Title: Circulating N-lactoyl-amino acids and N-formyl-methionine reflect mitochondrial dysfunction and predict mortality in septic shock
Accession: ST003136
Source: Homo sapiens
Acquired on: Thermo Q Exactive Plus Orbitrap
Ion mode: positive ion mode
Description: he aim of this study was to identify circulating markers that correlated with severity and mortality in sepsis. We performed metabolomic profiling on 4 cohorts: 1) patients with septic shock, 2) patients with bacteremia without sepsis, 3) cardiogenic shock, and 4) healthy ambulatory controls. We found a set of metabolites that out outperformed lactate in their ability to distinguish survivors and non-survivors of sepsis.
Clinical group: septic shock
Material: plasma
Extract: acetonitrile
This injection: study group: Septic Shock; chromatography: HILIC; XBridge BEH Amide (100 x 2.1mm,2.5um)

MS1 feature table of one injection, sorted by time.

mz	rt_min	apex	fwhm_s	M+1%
222.097	3.76	6.7e4	6	-
184.097	3.76	6.2e4	15	-
174.076	3.76	6.1e4	5	-
139.087	3.76	5.6e4	32	-
112.076	3.76	5.4e4	13	-
171.102	3.76	5.4e4	7	-
126.022	3.76	5.1e4	11	-
154.123	3.76	4.8e4	25	-
154.061	3.76	4.7e4	28	-
178.123	3.76	4.1e4	31	-
430.295	3.78	7.5e5	6	26
448.305	3.78	7.2e5	6	28
483.343	3.78	5.1e5	6	31
271.092	3.78	3.6e5	7	-
412.284	3.78	3.3e5	6	27
301.118	3.78	3.2e5	15	-
182.048	3.78	2.6e5	5	-
175.071	3.78	2.2e5	7	-
198.087	3.78	1.8e5	5	-
128.071	3.78	1.7e5	26	-
155.070	3.78	7.0e4	34	-
146.980	3.78	6.7e4	28	-
361.166	3.78	6.5e4	7	-
196.060	3.80	7.5e5	6	8
254.220	3.80	4.6e5	7	-
85.028	3.80	3.3e5	9	-
269.059	3.80	1.9e5	8	-
256.224	3.80	1.7e5	7	-
142.098	3.80	1.7e5	6	-
286.140	3.80	1.5e5	7	-
323.171	3.80	1.5e5	16	-
633.255	3.80	7.1e4	7	-
317.056	3.80	6.7e4	21	-
479.230	3.80	4.1e4	9	-
148.039	3.80	3.9e4	38	-
180.102	3.82	6.5e5	9	11
484.244	3.82	3.1e5	10	33
204.087	3.82	2.8e5	9	-
120.044	3.82	2.0e5	5	-
150.113	3.82	1.4e5	4	-
252.125	3.82	1.4e5	6	-
184.060	3.82	1.1e5	5	-
189.069	3.82	8.8e4	7	-
98.071	3.82	8.5e4	38	-
126.055	3.82	8.5e4	11	-
247.168	3.82	7.2e4	12	-
393.223	3.82	6.6e4	9	-
89.071	3.82	5.7e4	42	-
223.054	3.82	4.8e4	17	-
210.076	3.82	4.7e4	5	-
251.128	3.82	4.6e4	7	-
100.022	3.84	4.9e5	9	-
299.139	3.84	4.1e5	12	21
266.139	3.84	3.9e5	9	15
244.066	3.84	3.9e5	6	-
231.134	3.84	2.0e5	6	-
387.326	3.84	1.4e5	4	-
229.118	3.84	1.3e5	6	-
243.069	3.84	1.1e5	6	-
251.075	3.84	9.6e4	7	-
273.144	3.84	9.1e4	6	-
517.243	3.84	9.0e4	5	-
343.227	3.84	6.7e4	12	-
174.112	3.84	6.1e4	20	-
109.101	3.84	5.2e4	16	-
364.142	3.84	4.5e4	17	-
346.132	3.84	3.9e4	11	-
315.134	3.84	3.8e4	12	-
162.055	3.86	8.9e5	5	-
201.033	3.86	3.7e5	5	-
206.118	3.86	2.4e5	9	12
118.065	3.86	2.0e5	6	-
274.119	3.86	1.7e5	5	-
530.332	3.86	1.6e5	6	-
301.252	3.86	1.2e5	5	-
256.821	3.86	8.7e4	12	-
283.242	3.86	7.8e4	5	-
488.298	3.86	6.8e4	10	-
119.086	3.86	5.7e4	40	-
95.086	3.86	5.4e4	25	-
281.186	3.86	5.0e4	9	-
239.106	3.86	4.7e4	11	-
309.181	3.86	4.7e4	14	-
355.186	3.86	4.6e4	9	-
673.307	3.86	4.6e4	9	-
258.818	3.86	4.2e4	11	-
137.046	3.88	1.1e6	7	5
268.108	3.88	4.4e5	5	-
298.115	3.88	3.9e5	5	-
337.142	3.88	2.7e5	10	-
535.288	3.88	2.2e5	6	39
166.072	3.88	2.2e5	6	-
269.088	3.88	1.9e5	6	-
156.077	3.88	1.7e5	11	-
346.064	3.88	1.3e5	6	-
408.179	3.88	1.1e5	10	-
360.069	3.88	8.8e4	5	-
477.285	3.88	8.7e4	5	-
544.311	3.88	8.3e4	18	-
254.824	3.88	6.7e4	12	-
180.087	3.88	5.8e4	15	-
312.155	3.88	5.2e4	10	-
314.779	3.88	5.0e4	13	-
139.025	3.88	4.2e4	6	-
136.062	3.88	4.0e4	38	-
218.133	3.88	3.9e4	5	-
413.069	3.88	3.7e4	12	-
80.948	3.90	8.1e5	14	-
170.081	3.90	3.7e5	6	-
104.071	3.90	3.3e5	26	-
82.945	3.90	3.2e5	14	-
606.148	3.90	3.2e5	5	-
96.922	3.90	2.3e5	13	-
75.055	3.90	2.2e5	56	-
125.071	3.90	1.7e5	24	-
148.097	3.90	1.7e5	5	-
173.129	3.90	1.7e5	10	-
89.035	3.90	1.4e5	11	-
287.100	3.90	1.4e5	17	-
173.103	3.90	1.3e5	9	-
203.081	3.90	1.3e5	10	-
302.196	3.90	1.3e5	17	21
263.139	3.90	1.2e5	5	-
612.156	3.90	1.2e5	5	-
430.316	3.90	1.2e5	5	-
155.045	3.90	1.0e5	5	-
343.006	3.90	9.2e4	9	-
222.076	3.90	8.8e4	9	-
188.092	3.90	8.6e4	7	-
98.919	3.90	8.3e4	11	-
345.003	3.90	8.2e4	8	-
249.021	3.90	7.7e4	5	-
189.087	3.90	6.8e4	6	-
549.267	3.90	6.7e4	4	-
140.904	3.90	6.7e4	10	-
142.061	3.90	6.3e4	33	-
112.896	3.90	6.3e4	13	-
274.165	3.90	5.6e4	6	-
250.988	3.90	5.0e4	10	-
239.139	3.90	4.9e4	6	-
718.022	3.90	4.9e4	33	-
128.933	3.90	4.6e4	9	-
116.082	3.90	4.5e4	37	-
210.113	3.90	4.3e4	5	-
341.008	3.90	4.2e4	8	-
134.060	3.90	4.1e4	12	-
175.108	3.90	4.0e4	10	-
272.795	3.90	4.0e4	9	-
168.066	3.93	4.6e5	5	-
220.119	3.93	2.6e5	10	-
134.027	3.93	1.9e5	5	-
162.076	3.93	1.6e5	6	-
198.862	3.93	1.1e5	13	-
263.103	3.93	9.6e4	6	-
138.907	3.93	9.4e4	11	-
172.133	3.93	7.5e4	11	-
88.022	3.93	6.9e4	8	-
186.113	3.93	6.7e4	19	-
237.087	3.93	6.5e4	9	-
101.035	3.93	4.7e4	31	-
153.055	3.93	4.5e4	5	-
347.961	3.93	3.7e4	5	-
152.071	3.95	2.4e5	8	-
448.196	3.95	8.7e4	6	-
313.100	3.95	7.2e4	8	-
197.092	3.95	4.2e4	9	-
224.128	3.95	3.8e4	8	-
189.073	3.97	4.3e5	6	-
267.170	3.97	3.2e5	8	14
182.081	3.97	2.3e5	16	-
568.348	3.97	1.5e5	5	-
196.865	3.97	1.0e5	13	-
224.074	3.97	9.0e4	8	-
238.071	3.97	7.6e4	6	-
226.119	3.97	4.6e4	6	-
416.593	3.97	4.0e4	6	-
86.096	3.99	1.2e6	5	-
73.076	3.99	1.8e5	6	-
158.027	3.99	1.6e5	5	-
325.176	3.99	1.4e5	9	-
176.038	3.99	1.1e5	7	-
164.071	3.99	8.9e4	24	-
275.106	3.99	6.4e4	17	-
328.103	3.99	5.3e4	5	-
136.048	3.99	4.9e4	8	-
195.088	3.99	4.6e4	9	-
205.051	3.99	4.6e4	6	-
104.992	4.01	2.4e5	12	-
307.020	4.01	2.4e5	5	-
160.133	4.01	6.7e4	6	-
579.943	4.01	4.8e4	5	-
225.124	4.01	4.7e4	6	-
244.154	4.03	1.1e6	7	13
87.055	4.03	9.7e5	7	-
100.112	4.03	3.6e5	24	-
428.301	4.03	8.9e4	6	-
158.154	4.03	4.3e4	5	-
386.124	4.03	4.3e4	5	-
118.065	4.05	1.0e6	4	-
157.076	4.05	3.7e5	6	-
265.035	4.05	3.2e5	6	-
175.086	4.05	2.4e5	8	-
117.114	4.05	1.3e5	24	-
219.076	4.05	1.2e5	5	-
95.060	4.05	4.2e4	10	-
536.250	4.05	4.2e4	9	-
130.065	4.07	7.8e5	6	-
431.169	4.07	7.5e5	6	-
206.095	4.07	5.9e5	8	-
475.133	4.07	5.0e5	8	24
170.060	4.07	4.3e5	7	-
701.204	4.07	4.0e5	6	35
117.057	4.07	3.7e5	6	-
679.222	4.07	3.7e5	5	-
143.073	4.07	3.5e5	5	-
291.031	4.07	2.5e5	10	-
323.196	4.07	2.0e5	10	-
115.054	4.07	1.9e5	9	-
142.065	4.07	1.5e5	8	-
338.150	4.07	1.5e5	5	-
221.092	4.07	1.4e5	6	-
218.093	4.07	1.3e5	15	-
183.069	4.07	1.3e5	10	-
333.078	4.07	1.1e5	9	-
344.102	4.07	7.5e4	5	-
375.098	4.07	6.4e4	6	-
114.066	4.09	1.2e6	27	-
91.054	4.09	9.4e5	4	10
120.076	4.09	6.5e5	6	-
180.102	4.09	6.5e5	8	-
305.186	4.09	6.3e5	18	21
126.012	4.09	5.3e5	5	-
94.065	4.09	5.1e5	7	-
176.128	4.09	1.7e5	11	-
166.071	4.09	1.3e5	8	-
307.144	4.09	1.2e5	5	-
353.171	4.09	1.2e5	9	-
228.076	4.09	1.1e5	5	-
453.151	4.11	6.7e5	7	32
611.344	4.11	6.3e5	8	59
260.047	4.11	4.0e5	5	-
93.070	4.11	3.8e5	3	-
609.328	4.11	3.4e5	8	30
74.024	4.11	3.1e5	7	-
158.117	4.11	2.9e5	6	-
297.005	4.11	2.4e5	5	-
760.584	4.11	2.3e5	9	33
627.338	4.11	1.9e5	6	-
675.323	4.11	1.7e5	15	-
317.103	4.11	1.7e5	5	-
386.238	4.11	1.6e5	5	-
287.160	4.11	1.5e5	8	-
104.062	4.11	1.5e5	7	-
380.256	4.11	1.4e5	11	-
314.149	4.11	1.4e5	13	-
607.311	4.11	1.4e5	12	44
641.317	4.11	1.2e5	16	-
355.186	4.11	1.1e5	9	-
264.125	4.11	9.5e4	11	-
99.067	4.11	9.4e4	52	-
130.097	4.11	8.9e4	8	-
484.244	4.11	8.6e4	10	-
119.085	4.11	8.1e4	9	-
190.086	4.13	1.2e6	7	-
77.038	4.13	5.9e5	7	-
85.028	4.13	4.1e5	5	-
163.086	4.13	4.1e5	7	-
164.925	4.13	3.5e5	6	-
479.127	4.13	3.5e5	5	-
148.076	4.13	3.1e5	7	-
115.075	4.13	3.1e5	6	-
174.055	4.13	2.7e5	7	-
102.046	4.13	2.6e5	7	-
765.333	4.13	2.3e5	10	-
119.073	4.13	2.3e5	7	-
144.102	4.13	2.2e5	8	-
105.070	4.13	2.2e5	7	-
617.330	4.13	2.1e5	8	56
303.170	4.13	1.8e5	7	-
483.122	4.13	1.8e5	6	-
470.228	4.13	1.8e5	6	-
120.802	4.13	1.7e5	6	-
622.363	4.13	1.7e5	5	-
119.366	4.13	1.7e5	7	-
214.047	4.13	1.6e5	5	-
643.333	4.13	1.4e5	15	-
413.182	4.13	1.4e5	5	-
408.180	4.13	1.4e5	10	-
321.181	4.13	1.3e5	10	-
625.322	4.13	1.3e5	8	-
301.118	4.13	1.3e5	13	-
758.568	4.13	1.3e5	14	69
767.348	4.13	1.1e5	7	-
461.140	4.13	1.1e5	5	-
623.182	4.13	1.0e5	7	-
282.027	4.13	1.0e5	7	-
224.095	4.13	1.0e5	7	-
583.254	4.13	9.6e4	9	-
662.194	4.13	9.5e4	5	-
156.102	4.13	9.2e4	8	-
317.161	4.13	9.0e4	15	-
74.071	4.13	4.6e4	8	-
207.113	4.15	8.1e5	7	-
303.095	4.15	6.9e5	5	-
851.004	4.15	6.3e5	6	-
281.113	4.15	6.0e5	5	-
477.213	4.15	4.6e5	12	28
578.338	4.15	3.9e5	5	-
167.260	4.15	3.6e5	6	-
659.328	4.15	3.4e5	13	25
436.122	4.15	2.7e5	7	-
200.140	4.15	2.5e5	10	-
234.167	4.15	2.3e5	6	-
853.001	4.15	2.2e5	5	-
236.171	4.15	2.2e5	5	-
440.117	4.15	2.0e5	6	-
288.108	4.15	1.8e5	8	-
342.212	4.15	1.6e5	5	-
707.906	4.15	1.5e5	5	-
417.165	4.15	1.4e5	8	-
608.343	4.15	1.2e5	8	-
188.176	4.15	1.2e5	34	-
170.092	4.15	1.0e5	8	-
312.155	4.15	9.9e4	14	-
651.371	4.15	9.9e4	6	-
513.299	4.15	9.5e4	8	-
673.308	4.15	9.3e4	10	-
130.050	4.15	8.2e4	9	-
144.066	4.15	7.8e4	13	-
534.312	4.17	6.5e5	5	-
85.028	4.17	5.3e5	5	-
290.134	4.17	2.9e5	13	-
296.149	4.17	2.8e5	7	-
397.111	4.17	2.6e5	7	-
646.415	4.17	1.8e5	7	-
214.144	4.17	1.8e5	15	-
120.095	4.17	1.4e5	9	-
344.194	4.17	1.1e5	13	-
150.055	4.17	1.0e5	6	-
486.260	4.17	9.5e4	10	-
782.567	4.17	8.6e4	12	-
479.201	4.17	7.4e4	18	-
111.092	4.17	6.9e4	27	-
490.286	4.19	1.1e6	5	21
122.081	4.19	9.6e5	22	-
451.136	4.19	8.4e5	9	22
283.165	4.19	2.7e5	6	-
233.152	4.19	2.1e5	8	-
154.061	4.19	2.0e5	6	-
203.053	4.19	1.6e5	9	-
261.094	4.19	1.5e5	8	-
589.302	4.19	1.4e5	14	-
173.081	4.19	1.4e5	9	-
149.019	4.19	1.4e5	7	-
133.098	4.19	1.3e5	3	-
615.314	4.19	1.1e5	9	-
135.003	4.19	1.1e5	10	-
256.097	4.19	1.1e5	3	-
226.024	4.19	1.0e5	8	-
455.070	4.19	8.9e4	5	-
267.115	4.19	8.2e4	6	-
446.259	4.21	1.2e6	5	19
246.108	4.21	1.1e6	7	-
254.136	4.21	2.2e5	5	-
473.118	4.21	1.9e5	7	-
80.948	4.21	1.9e5	6	-
326.146	4.21	1.6e5	9	-
138.013	4.21	9.9e4	9	-
223.021	4.21	9.0e4	6	-
575.246	4.21	8.2e4	9	-
256.118	4.21	7.4e4	9	-
176.066	4.23	1.0e6	6	-
407.189	4.23	3.8e5	5	-
693.334	4.23	1.7e5	6	41
191.081	4.23	1.6e5	9	-
657.312	4.23	1.4e5	14	-
304.162	4.23	1.3e5	7	-
691.318	4.23	7.6e4	14	-
495.239	4.23	7.2e4	9	-
644.337	4.23	6.1e4	10	-
136.062	4.23	5.8e4	13	-
815.817	4.25	7.9e5	7	16
358.207	4.25	6.1e5	6	15
87.094	4.25	3.7e5	6	-
363.163	4.25	2.4e5	5	-
75.031	4.25	1.3e5	7	-
88.318	4.25	1.3e5	5	-
964.921	4.25	1.2e5	5	-
101.104	4.25	1.1e5	6	-
146.118	4.25	9.3e4	8	-
340.103	4.25	9.3e4	3	-
217.068	4.25	9.1e4	6	-
248.043	4.25	9.0e4	7	-
188.092	4.25	8.7e4	9	-
73.028	4.25	7.9e4	6	-
289.070	4.25	5.9e4	12	-
146.980	4.25	5.4e4	24	-
85.663	4.25	4.4e4	6	-
115.087	4.26	8.1e5	5	7
132.153	4.26	6.4e5	6	-
